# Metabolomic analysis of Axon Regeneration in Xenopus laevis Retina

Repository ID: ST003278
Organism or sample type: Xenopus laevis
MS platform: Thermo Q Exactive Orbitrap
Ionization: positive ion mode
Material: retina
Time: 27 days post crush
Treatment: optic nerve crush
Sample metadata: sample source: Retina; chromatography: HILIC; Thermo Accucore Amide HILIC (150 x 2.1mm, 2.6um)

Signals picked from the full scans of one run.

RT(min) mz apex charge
3.27 532.3828 1.4e6 1
3.27 328.2319 1.4e6 1
3.27 318.2783 1.4e6 -
3.27 349.1822 1.3e6 1
3.27 284.3237 1.3e6 -
3.27 576.4088 1.3e6 1
3.27 620.4349 1.2e6 1
3.27 312.2887 1.2e6 1
3.27 476.3051 1.2e6 1
3.27 348.3251 1.2e6 1
3.27 155.1175 1.2e6 -
3.27 368.4239 1.2e6 1
3.27 296.2423 1.2e6 -
3.27 127.1228 1.1e6 -
3.27 308.2422 1.1e6 1
3.27 326.3771 1.1e6 -
3.27 114.1277 1.1e6 -
3.27 132.1017 1.1e6 -
3.27 313.1976 1.1e6 1
3.27 277.1132 1.1e6 1
3.27 488.3567 1.1e6 1
3.27 193.1331 1.0e6 -
3.27 242.2835 9.7e5 1
3.27 153.1383 9.6e5 -
3.27 664.4609 9.4e5 1
3.27 270.2784 9.3e5 1
3.27 336.2733 9.3e5 -
3.27 378.1969 9.2e5 1
3.27 337.1454 9.0e5 1
3.27 101.1156 9.0e5 -
3.27 284.3410 9.0e5 -
3.27 212.1487 8.8e5 -
3.27 195.1222 8.6e5 -
3.27 118.0862 8.4e5 -
3.27 296.2938 8.3e5 -
3.27 331.2080 8.0e5 1
3.27 520.3313 7.9e5 1
3.27 144.9818 7.6e5 -
3.27 116.1070 7.5e5 -
3.27 708.4871 7.4e5 1
3.27 183.1618 7.3e5 -
3.27 230.2473 7.3e5 -
3.27 208.1174 7.2e5 -
3.27 393.2081 7.2e5 1
3.27 251.1846 7.1e5 -
3.27 312.3615 7.1e5 -
3.27 366.2911 7.0e5 -
3.27 203.1749 6.9e5 -
3.27 493.3120 6.8e5 1
3.27 270.3146 6.6e5 1
3.27 372.2580 6.6e5 -
3.27 566.3436 6.6e5 1
3.27 338.2597 6.4e5 1
3.27 158.1536 6.3e5 -
3.27 215.1248 6.1e5 -
3.27 268.2110 5.8e5 -
3.27 371.0912 5.8e5 -
3.27 522.3177 5.8e5 1
3.27 610.3697 5.7e5 1
3.27 365.1561 5.6e5 -
3.27 553.3121 5.6e5 -
3.27 90.0917 5.5e5 -
3.27 102.0552 5.5e5 -
3.27 444.3304 5.4e5 1
3.27 409.1823 5.4e5 -
3.27 91.0544 5.4e5 -
3.27 472.3618 5.3e5 1
3.27 101.1075 5.2e5 -
3.27 334.2861 5.1e5 -
3.27 597.3382 5.1e5 -
3.27 222.1694 5.1e5 -
3.27 374.3406 5.0e5 1
3.27 129.1384 4.9e5 -
3.27 316.3201 4.9e5 -
3.27 437.2343 4.6e5 -
3.27 581.3643 4.6e5 -
3.27 330.3143 4.6e5 -
3.27 250.2006 4.5e5 -
3.27 698.4222 4.5e5 1
3.27 564.3573 4.4e5 1
3.27 641.3644 4.4e5 -
3.27 71.0820 4.3e5 -
3.27 228.2317 4.2e5 -
3.27 286.3095 4.2e5 -
3.27 537.3382 4.2e5 1
3.27 97.0399 4.1e5 -
3.27 88.0761 4.0e5 -
3.27 148.0964 4.0e5 -
3.27 516.3878 4.0e5 1
3.27 82.0530 3.9e5 -
3.27 302.2835 3.9e5 -
3.27 172.1691 3.8e5 -
3.27 272.2575 3.7e5 -
3.27 428.3358 3.7e5 -
3.27 405.0519 3.7e5 -
3.27 272.2939 3.7e5 -
3.27 387.0859 3.6e5 -
3.27 143.1176 3.6e5 -
3.27 200.2368 3.6e5 -
3.27 75.0940 3.5e5 -
3.27 527.2731 3.5e5 -
3.27 155.1538 3.5e5 -
3.27 239.1481 3.5e5 -
3.27 752.5132 3.4e5 1
3.27 350.1658 3.4e5 -
3.27 449.2860 3.4e5 -
3.27 146.9800 3.3e5 -
3.27 506.3231 3.3e5 1
3.27 685.3902 3.3e5 -
3.27 388.3926 3.2e5 -
3.27 212.2003 3.1e5 -
3.27 497.2343 3.1e5 -
3.27 278.0666 3.0e5 -
3.27 181.1694 3.0e5 -
3.27 162.1273 3.0e5 -
3.27 478.2917 3.0e5 -
3.27 122.0964 2.9e5 -
3.27 368.2881 2.9e5 -
3.27 483.2469 2.8e5 -
3.27 326.2526 2.8e5 -
3.36 81.0451 3.7e5 -
3.41 360.3611 3.5e6 1
3.41 125.1071 3.4e6 -
3.41 352.1812 3.4e6 1
3.41 88.1124 3.0e6 -
3.41 75.1003 3.0e6 -
3.41 113.1073 2.9e6 1
3.41 146.1171 2.9e6 -
3.41 282.3146 2.7e6 -
3.41 233.2005 2.7e6 1
3.41 139.1226 2.5e6 1
3.41 167.1538 2.5e6 -
3.41 95.0606 2.3e6 -
3.41 69.0453 2.3e6 -
3.41 313.3201 2.3e6 1
3.41 285.2891 2.3e6 1
3.41 115.1229 2.2e6 1
3.41 130.1588 2.1e6 1
3.41 111.0917 2.0e6 -
3.41 97.0762 2.0e6 -
3.41 79.9901 1.9e6 -
3.41 314.3042 1.9e6 1
3.41 299.3047 1.9e6 1
3.41 324.1501 1.8e6 1
3.41 263.0880 1.8e6 -
3.41 271.2734 1.8e6 1
3.41 353.1441 1.7e6 -
3.41 105.1105 1.5e6 -
3.41 228.2679 1.5e6 1
3.41 81.0451 1.4e6 -
3.41 346.3092 1.4e6 1
3.41 195.1487 1.3e6 -
3.41 118.1226 1.3e6 -
3.41 196.2054 1.3e6 1
3.41 155.1174 1.3e6 -
3.41 258.2782 1.1e6 -
3.41 344.2267 1.1e6 -
3.41 318.2780 1.0e6 -
3.41 182.1899 1.0e6 1
3.41 620.4348 9.9e5 1
3.41 308.2421 9.3e5 1
3.41 312.2885 9.0e5 -
3.41 532.3826 8.9e5 1
3.41 388.2527 8.8e5 1
3.41 153.1382 8.7e5 -
3.41 576.4084 8.7e5 1
3.41 273.1663 8.7e5 -
3.41 101.1075 7.7e5 -
3.41 432.2789 7.5e5 -
3.41 217.1040 7.3e5 -
3.41 368.4238 7.1e5 -
3.41 277.1132 6.9e5 -
3.41 326.3770 6.9e5 -
3.41 336.2731 6.8e5 -
3.41 664.4608 6.7e5 1
3.41 240.1798 6.7e5 -
3.41 127.1228 6.5e5 -
3.41 348.3248 6.4e5 -
3.41 393.2080 6.3e5 -
3.41 208.1173 6.3e5 -
3.41 285.3271 6.3e5 -
3.41 488.3566 6.2e5 1
3.41 337.1453 6.2e5 -
3.41 305.1560 6.2e5 -
3.41 296.2423 6.1e5 -
3.41 437.2342 5.9e5 -
3.41 118.0862 5.9e5 -
3.41 328.2318 5.8e5 -
3.41 242.2834 5.7e5 -
3.41 316.3199 5.7e5 -
3.41 378.1967 5.6e5 -
3.41 296.2937 5.6e5 -
3.41 270.3146 5.5e5 -
3.41 270.2782 5.5e5 -
3.41 114.1277 5.3e5 -
3.41 313.1975 5.2e5 -
3.41 338.2597 5.1e5 -
3.41 261.1300 5.1e5 -
3.41 203.1749 4.9e5 -
3.41 193.1330 4.9e5 -
